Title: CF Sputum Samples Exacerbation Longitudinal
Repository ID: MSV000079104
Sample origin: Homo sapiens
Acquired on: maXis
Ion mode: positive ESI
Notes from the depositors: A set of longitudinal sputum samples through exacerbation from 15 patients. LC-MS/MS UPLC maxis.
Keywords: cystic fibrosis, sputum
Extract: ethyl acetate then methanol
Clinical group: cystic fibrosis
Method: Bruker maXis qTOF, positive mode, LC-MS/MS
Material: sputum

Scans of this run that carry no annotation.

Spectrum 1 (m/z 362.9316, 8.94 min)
109.0315 16
158.9657 100
172.9739 48
184.0745 44
207.0249 56
218.0082 36
231.0629 43
254.9442 45
301.8777 34
315.2347 45

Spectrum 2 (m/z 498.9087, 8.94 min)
158.9688 14
226.9547 100
230.9297 13
243.9435 13
278.9118 15
294.9405 15
337.2674 18
355.2455 17
356.1238 14
380.2710 20
413.1893 18
416.7773 14
440.2705 14
455.1349 16
458.3418 15
467.1696 14
496.5501 18
497.2698 16

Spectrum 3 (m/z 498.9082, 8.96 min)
123.0460 26
156.1349 23
158.9641 100
159.9679 28
173.1232 23
176.9833 31
188.0979 25
226.9579 50
264.2708 34
271.1131 27
277.1795 25
300.8895 25
308.0291 23
322.8812 24
327.2264 28
332.8849 24
496.5724 30
497.4019 23

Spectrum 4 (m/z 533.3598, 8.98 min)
138.0548 54
144.0668 36
145.0728 33
168.0672 30
172.1269 34
186.0798 50
204.0853 33
207.0965 31
262.9219 52
264.2707 73
329.2456 30
330.9187 34
346.8001 34
380.7757 33
467.2513 42
495.3033 43
517.8251 32
520.5274 100

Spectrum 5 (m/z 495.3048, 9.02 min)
101.0334 10
140.1414 18
158.9651 10
172.1217 12
198.0553 11
224.9057 12
226.9534 12
233.1246 11
263.1247 10
272.2941 12
288.9112 19
322.8705 11
378.2943 15
380.2826 14
383.3587 16
397.4555 12
398.7302 16
495.3031 100

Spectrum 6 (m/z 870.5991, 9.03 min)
345.1047 19
399.2072 18
437.8601 19
466.8857 20
505.3474 16
528.3578 16
531.8862 18
563.5410 16
590.3135 24
619.1920 20
764.7708 19
767.5858 16
783.5980 21
797.0817 16
805.6268 21
848.6500 22
855.5341 21
870.5942 100

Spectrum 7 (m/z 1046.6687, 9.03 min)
323.3284 100
421.2831 37
475.3784 33
634.8849 48
741.5643 37
770.8590 33
795.5991 42
818.7583 41
820.6729 32
870.5423 31
874.6693 34
935.6383 48
943.4099 34
948.2207 31
953.7013 50
970.0826 39
987.8104 45
1046.6614 59

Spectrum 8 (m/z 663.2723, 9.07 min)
168.0700 10
241.2127 13
279.1193 12
335.1812 36
509.1891 27
510.1863 15
565.2472 33
566.2537 18
621.3198 100
622.3148 33
623.3399 16
643.2920 34
644.2939 13
644.3575 10
660.2607 14
661.2778 14
661.3286 10
661.5074 11

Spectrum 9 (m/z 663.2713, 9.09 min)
173.1232 26
226.9489 27
281.9379 30
395.9136 30
398.9130 34
465.2874 27
509.1872 38
509.2219 26
528.8428 32
566.2485 29
619.7815 26
621.3150 100
622.3244 45
643.2809 27
643.3030 36
659.5250 31
660.2784 30
661.3004 28

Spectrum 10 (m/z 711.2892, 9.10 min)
158.9687 19
184.0744 25
273.0795 20
288.9315 18
295.9457 21
372.9022 18
414.2945 24
443.3703 18
495.7743 21
498.7922 18
545.8333 19
576.8042 19
642.3787 21
642.8277 18
643.2963 100
644.3034 34
645.3278 19
651.4228 26

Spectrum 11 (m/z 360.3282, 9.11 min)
95.0882 88
123.0371 56
158.9676 80
184.0718 78
184.8936 70
226.9549 100
267.2113 80
301.2936 25
321.0599 59
333.2590 75
344.1146 86
347.1523 52

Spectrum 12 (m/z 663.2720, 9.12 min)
184.0880 75
237.1161 48
277.1066 38
294.9435 43
323.1960 40
336.9459 39
389.3163 37
398.9051 39
404.9178 42
421.1809 53
441.1311 40
509.1933 38
527.1600 42
565.8063 39
596.8107 55
622.3189 100
643.2920 53
661.3771 37
